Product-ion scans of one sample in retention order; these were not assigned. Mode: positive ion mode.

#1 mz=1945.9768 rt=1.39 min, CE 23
mzs = [186.325, 202.066, 216.978, 382.547, 396.639, 600.458, 1192.271, 1693.413];
intensities = [59.7, 100.0, 70.9, 61.2, 63.8, 68.8, 64.9, 66.5];

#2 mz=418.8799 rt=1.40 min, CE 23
mzs = [111.924, 192.231, 194.992, 345.856, 366.365];
intensities = [84.6, 100.0, 95.5, 78.6, 81.0];

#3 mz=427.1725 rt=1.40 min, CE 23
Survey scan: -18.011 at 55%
mzs = [50.936, 61.951, 179.214, 193.915, 201.887, 427.175];
intensities = [20.0, 20.8, 21.9, 24.0, 21.0, 100.0];

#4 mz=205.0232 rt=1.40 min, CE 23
mzs = [88.978, 172.949, 205.023];
intensities = [21.2, 11.2, 100.0];

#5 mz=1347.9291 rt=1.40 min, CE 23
mzs = [164.012, 709.336, 709.459, 824.714, 1018.079];
intensities = [100.0, 91.1, 99.2, 91.7, 96.0];

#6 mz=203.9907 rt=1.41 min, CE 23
mzs = [58.965, 71.045, 89.897, 103.142, 141.043, 156.118, 203.991];
intensities = [11.5, 13.2, 13.9, 14.7, 13.9, 15.1, 100.0];

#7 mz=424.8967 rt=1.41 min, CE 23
mzs = [84.026, 92.974, 166.146];
intensities = [100.0, 93.2, 92.6];

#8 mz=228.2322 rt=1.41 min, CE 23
mzs = [111.025, 121.040, 161.053, 228.232];
intensities = [15.6, 17.8, 16.4, 100.0];

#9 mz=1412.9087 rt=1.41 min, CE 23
mzs = [162.802, 245.055, 247.189, 265.185, 451.209, 488.222];
intensities = [90.7, 100.0, 88.1, 83.7, 82.5, 85.0];

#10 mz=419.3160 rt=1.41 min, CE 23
mzs = [57.491, 59.895, 64.752, 81.775, 85.163, 142.050, 144.304, 149.711, 158.135];
intensities = [100.0, 79.0, 82.1, 77.8, 76.5, 84.1, 93.5, 84.4, 90.1];

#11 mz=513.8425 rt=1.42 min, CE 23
mzs = [77.686, 78.243, 78.266, 85.424, 111.615, 114.002, 161.673, 181.101];
intensities = [76.5, 90.9, 78.0, 91.4, 78.9, 100.0, 83.5, 70.8];

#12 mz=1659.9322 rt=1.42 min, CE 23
mzs = [216.541, 339.453, 403.456, 647.731, 858.645, 1003.967];
intensities = [84.7, 82.7, 86.1, 89.6, 100.0, 89.6];

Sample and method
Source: Homo sapiens
Acquired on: Thermo Orbitrap Exploris 240
Time: 24 hours post infection
Material: cultured fibroblast cells
Strain: HFF-hTERT fibroblasts
Treatment: mock infection
Sample: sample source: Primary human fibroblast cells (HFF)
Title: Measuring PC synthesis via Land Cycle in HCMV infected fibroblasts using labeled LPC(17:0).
